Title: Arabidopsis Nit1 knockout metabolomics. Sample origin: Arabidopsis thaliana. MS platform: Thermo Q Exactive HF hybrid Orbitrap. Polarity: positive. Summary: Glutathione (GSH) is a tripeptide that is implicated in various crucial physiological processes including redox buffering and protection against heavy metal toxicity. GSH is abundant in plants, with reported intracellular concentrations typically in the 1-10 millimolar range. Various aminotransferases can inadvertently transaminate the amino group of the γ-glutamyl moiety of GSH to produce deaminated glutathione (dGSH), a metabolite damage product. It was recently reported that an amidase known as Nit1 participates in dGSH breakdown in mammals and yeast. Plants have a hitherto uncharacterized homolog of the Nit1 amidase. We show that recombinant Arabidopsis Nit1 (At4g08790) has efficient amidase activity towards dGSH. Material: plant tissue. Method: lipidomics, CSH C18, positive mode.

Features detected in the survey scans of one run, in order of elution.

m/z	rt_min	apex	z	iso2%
874.7783	10.04	3.6e6	1	4
141.0006	10.06	4.4e6	-	-
851.7112	10.06	1.4e6	1	18
381.3520	10.06	1.4e6	1	-
846.7560	10.07	4.8e6	1	19
839.6692	10.07	1.2e6	1	-
710.6818	10.07	8.3e5	1	-
214.1014	10.08	1.2e6	-	-
327.3050	10.08	7.6e5	-	-
903.7426	10.09	4.8e6	1	18
774.7135	10.09	2.0e6	1	19
687.6088	10.09	1.6e6	1	20
670.6506	10.09	1.5e6	1	8
1010.8915	10.09	7.5e5	1	-
806.5346	10.09	7.4e5	1	-
341.3208	10.09	5.9e5	1	-
279.2321	10.09	5.7e5	-	-
1014.8288	10.10	4.9e6	1	-
299.2737	10.10	1.4e6	1	-
191.0706	10.10	1.0e6	1	-
747.6087	10.10	8.4e5	-	-
245.2268	10.10	7.9e5	-	-
217.1952	10.10	7.8e5	-	-
271.2424	10.10	7.5e5	-	-
968.8650	10.10	7.2e5	1	30
205.1954	10.10	6.7e5	-	-
311.2738	10.10	5.9e5	-	-
942.8519	10.10	5.8e5	-	-
219.2110	10.10	7.8e5	-	-
425.4058	10.12	2.9e6	1	-
690.6200	10.12	8.8e5	1	-
339.3051	10.12	8.2e5	-	-
725.6130	10.12	2.1e6	1	-
1016.8368	10.12	1.6e6	1	-
203.1797	10.12	1.4e6	-	-
1019.7839	10.12	1.2e6	1	-
191.1795	10.12	6.2e5	-	-
1022.8913	10.14	2.2e6	1	28
1027.8465	10.15	1.2e6	1	25
994.8861	10.15	1.0e6	1	29
945.7320	10.15	6.3e5	1	-
160.0759	10.16	8.1e5	-	-
952.8286	10.16	5.8e5	1	-
681.6342	10.17	2.9e6	1	14
214.1020	10.18	1.3e6	-	-
214.0741	10.18	6.6e5	-	-
686.6459	10.20	3.4e6	1	12
150.0269	10.20	3.4e6	-	-
759.6847	10.21	1.8e6	1	13
754.7294	10.22	2.6e6	1	-
413.2667	10.22	1.7e6	1	-
425.8019	10.22	1.1e6	2	-
795.7368	10.22	7.7e5	1	-
950.8185	10.23	1.9e6	1	-
955.7738	10.23	5.5e5	1	27
999.8126	10.25	1.6e6	1	24
749.6242	10.25	9.4e5	1	20
814.7450	10.25	8.5e5	1	-
994.8583	10.28	4.5e6	1	29
959.8213	10.28	6.9e5	1	-
381.3523	10.28	5.8e5	-	-
675.6092	10.28	1.7e6	1	17
692.6905	10.28	9.1e5	-	-
714.5672	10.28	7.4e5	-	-
141.0006	10.29	3.6e6	-	-
175.1485	10.30	7.2e5	-	-
135.1170	10.30	6.4e5	-	-
147.1171	10.30	7.9e5	-	-
173.1556	10.31	2.1e6	2	-
845.7165	10.31	1.6e6	1	26
713.5643	10.31	1.3e6	-	-
173.1604	10.31	1.3e6	2	-
257.2267	10.31	1.2e6	1	-
173.4064	10.31	1.1e6	-	-
161.1326	10.31	9.3e5	-	-
1071.9852	10.31	8.7e5	1	34
243.2111	10.31	8.2e5	-	-
173.4112	10.31	7.1e5	-	-
1000.8503	10.32	4.9e6	1	34
1005.8048	10.32	8.9e5	1	17
144.1749	10.32	6.7e5	-	-
784.5489	10.32	5.7e5	1	-
710.6824	10.33	1.1e6	1	-
214.1017	10.34	1.4e6	-	-
203.1798	10.35	3.4e6	1	-
191.1796	10.35	1.9e6	-	-
369.3523	10.35	1.8e6	1	-
217.1952	10.35	1.7e6	-	-
808.5498	10.35	1.5e6	1	-
297.2580	10.35	1.4e6	-	-
299.2736	10.35	1.4e6	-	-
285.2580	10.35	1.4e6	-	-
666.6192	10.35	1.3e6	1	-
404.7784	10.35	1.2e6	2	-
271.2424	10.35	1.1e6	-	-
367.3363	10.35	1.1e6	1	-
205.1955	10.35	1.1e6	-	-
327.3048	10.35	8.2e5	-	-
231.2109	10.35	7.1e5	-	-
747.6821	10.35	6.7e5	-	-
177.1641	10.35	6.5e5	-	-
163.1483	10.35	6.0e5	-	-
141.0006	10.37	4.1e6	-	-
214.1057	10.37	5.8e5	-	-
214.1019	10.37	1.1e6	-	-
477.4462	10.41	3.2e6	1	7
853.7271	10.41	2.9e6	1	19
750.7135	10.41	2.5e6	1	18
209.0811	10.41	1.9e6	1	-
755.6688	10.41	1.5e6	1	14
411.4005	10.41	1.3e6	1	-
424.7942	10.41	6.3e5	2	-
879.7427	10.41	3.7e6	1	19
413.2668	10.44	1.9e6	-	-
836.7294	10.44	1.2e6	1	25
324.2173	10.44	1.1e6	-	-
992.8848	10.44	8.4e5	1	33
226.9516	10.44	8.4e5	-	-
907.7646	10.45	6.7e5	-	-
920.8596	10.46	7.5e5	1	25
141.0006	10.47	3.9e6	-	-
214.1013	10.47	1.0e6	-	-
214.0742	10.47	5.8e5	-	-
711.6065	10.48	3.8e6	-	-
905.7583	10.48	3.4e6	1	-
947.7476	10.48	5.9e5	-	-
214.1010	10.50	1.1e6	-	-
689.6247	10.51	8.4e5	1	-
996.8977	10.51	8.2e5	1	-
311.2738	10.51	6.1e5	-	-
313.2894	10.51	5.5e5	1	-
712.6100	10.51	1.8e6	1	-
929.8284	10.51	1.8e6	-	-
339.3050	10.51	7.0e5	-	-
327.3051	10.51	6.9e5	1	-
685.5908	10.52	4.6e6	1	15
694.6511	10.52	4.3e6	1	15
131.1630	10.52	2.0e6	-	-
299.2738	10.52	1.6e6	1	-
203.1797	10.52	1.6e6	1	-
279.2322	10.52	1.1e6	1	-
692.6355	10.52	1.1e6	1	-
219.2110	10.52	9.3e5	-	-
217.1952	10.52	8.0e5	-	-
231.2109	10.52	7.9e5	-	-
395.3676	10.52	7.7e5	1	-
205.1955	10.52	7.3e5	-	-
245.2269	10.52	7.1e5	-	-
191.1795	10.52	7.0e5	-	-
271.2425	10.52	6.7e5	-	-
163.1483	10.52	6.2e5	-	-
699.6064	10.53	1.7e6	1	13
677.6239	10.53	8.4e5	1	-
399.3991	10.53	8.0e5	-	-
413.8018	10.53	6.2e5	2	-
131.1626	10.54	2.7e6	-	-
724.6983	10.54	7.2e5	1	-
950.8330	10.54	6.6e5	1	-
957.7897	10.56	1.5e6	1	27
214.1021	10.58	1.4e6	-	-
880.7920	10.60	5.2e6	1	26
698.6829	10.60	1.2e6	1	19
885.7480	10.60	7.5e5	1	24
790.7450	10.61	2.0e6	1	17
413.2668	10.61	1.9e6	1	-
216.9230	10.61	7.4e5	-	-
795.7009	10.61	6.9e5	1	21
214.0804	10.63	1.6e6	-	-
409.3835	10.63	1.9e6	1	-
821.7159	10.63	7.5e5	1	-
816.7607	10.64	2.0e6	1	22
782.7609	10.64	1.5e6	1	15
749.6245	10.64	1.0e6	-	-
392.7786	10.64	9.7e5	2	-
750.6278	10.64	9.0e5	1	-
787.7164	10.64	7.6e5	1	-
1027.8465	10.65	1.5e6	1	26
847.7317	10.67	2.5e6	1	18
410.7785	10.67	1.0e6	-	-
1022.8916	10.68	3.8e6	1	31
784.5499	10.68	1.3e6	1	9
463.4304	10.68	5.6e5	1	-
952.8341	10.69	1.2e6	-	-
701.6129	10.69	3.7e6	1	-
395.3678	10.69	9.2e5	-	-
175.1487	10.69	8.6e5	-	-
677.6245	10.69	8.1e5	1	-
1004.8438	10.69	6.5e5	1	-
716.5839	10.69	6.0e5	1	-
131.1630	10.70	2.1e6	-	-
161.1326	10.70	1.1e6	-	-
257.2267	10.70	9.3e5	1	-
243.2112	10.70	8.8e5	-	-
173.6643	10.70	8.5e5	2	-
722.6833	10.70	6.0e5	1	-
203.1797	10.70	5.6e5	-	-
1074.0002	10.72	1.5e6	1	38
173.6595	10.72	1.3e6	2	-
299.2737	10.72	1.0e6	-	-
562.5358	10.72	9.4e5	1	-
400.3935	10.72	9.0e5	-	-
173.9103	10.72	7.1e5	-	-
135.1170	10.72	6.3e5	-	-
715.5802	10.73	1.3e6	-	-
397.3591	10.73	1.3e6	-	-
285.2580	10.73	1.2e6	-	-
327.3049	10.73	8.4e5	-	-
147.1171	10.73	8.3e5	-	-
795.7004	10.73	7.7e5	-	-
131.1630	10.74	1.9e6	-	-
778.7445	10.75	1.6e6	1	20
613.5715	10.75	8.9e5	1	-
796.7038	10.75	5.7e5	-	-
747.6090	10.76	1.9e6	1	22
850.7873	10.76	1.4e6	1	20
885.7468	10.76	1.1e6	1	23
808.5505	10.76	6.5e5	1	-
824.7713	10.76	5.8e5	1	-
997.7996	10.76	2.5e6	1	25
738.7135	10.77	6.3e5	1	-
149.0204	10.78	6.9e5	-	-
141.0006	10.79	4.3e6	-	-
214.0743	10.79	6.6e5	-	-
876.8030	10.80	3.2e6	1	22
749.6966	10.80	8.6e5	1	-
411.3997	10.80	8.0e5	1	-
907.7739	10.81	5.3e6	1	-
409.3835	10.81	2.4e6	1	-
881.7566	10.81	9.8e5	1	20
214.1021	10.81	1.4e6	-	-
830.7764	10.83	2.9e6	1	21
909.7807	10.83	1.0e6	1	-
933.7897	10.84	4.8e6	1	24
424.7941	10.86	3.4e6	2	-
848.5815	10.86	1.3e6	1	22
990.8658	10.87	8.3e5	1	-
150.0269	10.89	3.8e6	-	-
959.8055	10.89	3.6e6	1	19
131.1625	10.89	2.5e6	-	-
411.7862	10.89	1.2e6	2	-
413.8019	10.91	5.8e5	2	-
978.8650	10.93	5.2e6	1	44
696.6667	10.93	1.4e6	1	13
983.8217	10.93	1.3e6	1	-
701.6219	10.93	1.0e6	1	-
279.1455	10.93	5.6e5	-	-
939.9126	10.94	7.7e5	1	20
981.8699	10.95	1.0e6	1	-
409.3835	10.95	9.1e5	1	-
144.1749	10.95	7.1e5	-	-
423.3992	10.96	1.6e6	1	-
868.8289	10.96	1.2e6	-	-
383.3677	10.96	7.1e5	-	-
830.7765	10.98	4.0e6	1	19
913.7790	10.98	3.4e6	1	26
613.5718	10.98	2.3e6	1	14
403.7708	10.98	1.9e6	2	-
630.5987	10.98	5.7e5	1	-
806.5346	10.99	2.6e6	1	24
209.0812	10.99	1.4e6	-	-
835.7318	10.99	6.1e5	-	-
870.8031	11.01	6.0e5	1	-
784.5500	11.02	8.5e5	1	-
214.1021	11.02	1.4e6	-	-
824.7353	11.04	3.2e6	1	7
547.5159	11.04	1.1e6	1	-
562.5357	11.04	1.0e6	1	9
844.7922	11.04	9.3e5	1	43
325.2897	11.04	6.0e5	1	-
150.0269	11.05	3.2e6	-	-
726.7138	11.06	9.0e5	1	-
167.0341	11.06	8.9e5	-	-
327.3051	11.06	7.8e5	1	-
463.4305	11.06	7.8e5	-	-
810.7928	11.06	7.6e5	1	-
395.3679	11.06	7.4e5	1	-
839.7050	11.06	6.9e5	-	-
821.7867	11.06	6.5e5	-	-
850.5974	11.07	1.5e6	1	14
226.9517	11.07	8.7e5	-	-
780.7605	11.08	1.0e6	1	18
425.8020	11.09	4.4e6	2	-
913.7788	11.11	1.6e6	1	23
613.5720	11.11	6.6e5	1	-
410.7786	11.11	5.7e5	-	-
397.3836	11.14	5.6e6	1	-
1025.8316	11.14	2.1e6	1	26
562.5358	11.14	1.0e6	1	-
696.6670	11.14	7.9e5	1	67
327.3051	11.14	7.8e5	1	-
964.9235	11.14	6.4e5	1	-
747.6091	11.16	1.5e6	1	-
909.7871	11.16	1.1e6	1	22
904.8346	11.17	5.2e6	1	19
935.8056	11.17	2.9e6	1	-
953.8108	11.17	2.2e6	1	31
681.6349	11.17	1.6e6	1	17
878.8183	11.17	8.5e5	1	-
870.8074	11.17	6.8e5	1	15
961.8212	11.19	3.8e6	1	20
404.7786	11.19	2.8e6	2	-
1000.8497	11.19	1.8e6	1	31
937.8121	11.19	6.6e5	-	-
808.5504	11.19	2.9e6	1	14
858.8077	11.23	3.0e6	1	22
150.0269	11.25	3.9e6	-	-
982.8814	11.25	2.0e6	1	26
987.8365	11.25	7.9e5	1	-
863.7631	11.25	7.7e5	1	22
884.8226	11.25	7.4e5	1	39
912.8458	11.26	3.6e6	1	4
915.7944	11.26	2.6e6	1	28
613.5718	11.26	1.6e6	1	13
728.6414	11.26	7.9e5	-	-
214.1057	11.27	5.9e5	-	-
141.0006	11.28	4.5e6	-	-
214.1022	11.28	1.5e6	-	-
722.6826	11.29	4.1e6	1	14
727.6379	11.29	1.6e6	-	-
1006.8966	11.29	1.6e6	1	35
424.7942	11.29	1.4e6	2	-
630.5987	11.29	6.4e5	1	-
870.8070	11.30	6.3e5	1	-
411.7864	11.31	7.2e5	2	-
132.1385	11.31	7.0e5	-	-
846.8079	11.32	5.3e6	1	22
413.8020	11.32	2.8e6	1	-
826.5977	11.32	9.6e5	1	19
851.7629	11.32	9.2e5	1	23
551.5559	11.32	7.1e5	1	-
413.2669	11.34	3.1e6	1	-
414.3038	11.34	1.6e6	-	-
369.3526	11.34	8.2e5	1	-
279.1415	11.34	6.2e5	-	-
858.8078	11.36	2.4e6	1	21
236.0732	11.36	1.4e6	-	-
863.7632	11.36	6.5e5	1	-
216.0948	11.38	1.1e6	-	-
149.0178	11.38	5.7e5	-	-
903.7946	11.39	2.4e6	1	24
925.8537	11.39	5.9e5	1	15
806.5348	11.40	7.7e5	1	-
323.1972	11.40	6.8e5	1	-
403.7708	11.40	6.5e5	2	-
915.7944	11.40	1.7e6	1	26
613.5719	11.40	9.6e5	1	-
392.7786	11.43	5.5e6	2	-
851.7634	11.43	9.6e5	1	-
545.5093	11.43	2.9e6	1	10
846.8079	11.44	2.5e6	1	19
950.8748	11.45	8.6e5	1	31
698.6612	11.48	2.3e6	1	15
997.8152	11.48	1.2e6	1	32
1004.9066	11.48	1.1e6	1	-
244.2170	11.48	9.9e5	2	-
279.1528	11.48	9.7e5	-	-
850.5968	11.48	7.8e5	-	-
244.4677	11.48	7.5e5	-	-
244.2250	11.48	6.2e5	1	-
214.1022	11.49	1.4e6	-	-
425.8020	11.50	2.4e6	2	-
1003.8971	11.50	1.2e6	-	-
960.8882	11.51	1.6e6	-	-
492.4055	11.52	5.8e5	-	-
214.0804	11.53	1.5e6	-	-
958.8814	11.53	5.6e6	1	-
932.8657	11.53	3.3e6	1	25
984.8978	11.53	2.2e6	1	28
963.8368	11.53	1.7e6	1	23
937.8210	11.53	1.1e6	1	25
906.8498	11.53	1.0e6	1	18
413.2668	11.54	2.5e6	1	-
214.1019	11.54	1.3e6	-	-
380.2799	11.54	1.1e6	-	-
242.1210	11.54	9.7e5	-	-
216.9231	11.54	8.2e5	-	-
989.8517	11.54	7.7e5	1	-
279.1777	11.54	5.8e5	-	-
209.0811	11.58	1.5e6	1	-
397.3834	11.58	1.3e6	1	-
404.7785	11.58	1.3e6	-	-
191.0706	11.58	1.3e6	1	-
167.0341	11.58	6.8e5	-	-
796.7917	11.58	5.8e5	1	-
144.1749	11.61	7.4e5	-	-
917.8102	11.61	6.7e5	1	27
405.2803	11.61	6.6e5	-	-
912.8546	11.61	4.2e6	1	31
613.5717	11.61	2.2e6	1	-
891.7942	11.61	2.0e6	1	-
808.5503	11.61	2.0e6	1	-
551.5559	11.61	8.5e5	1	-
853.7787	11.61	5.5e5	-	-
1059.0008	11.62	2.0e6	1	28
367.2679	11.62	1.1e6	-	-
630.5984	11.62	8.4e5	1	-
985.9000	11.62	8.0e5	-	-
409.3836	11.62	5.7e5	-	-
386.3782	11.65	2.2e6	-	-
745.6273	11.65	1.2e6	1	-
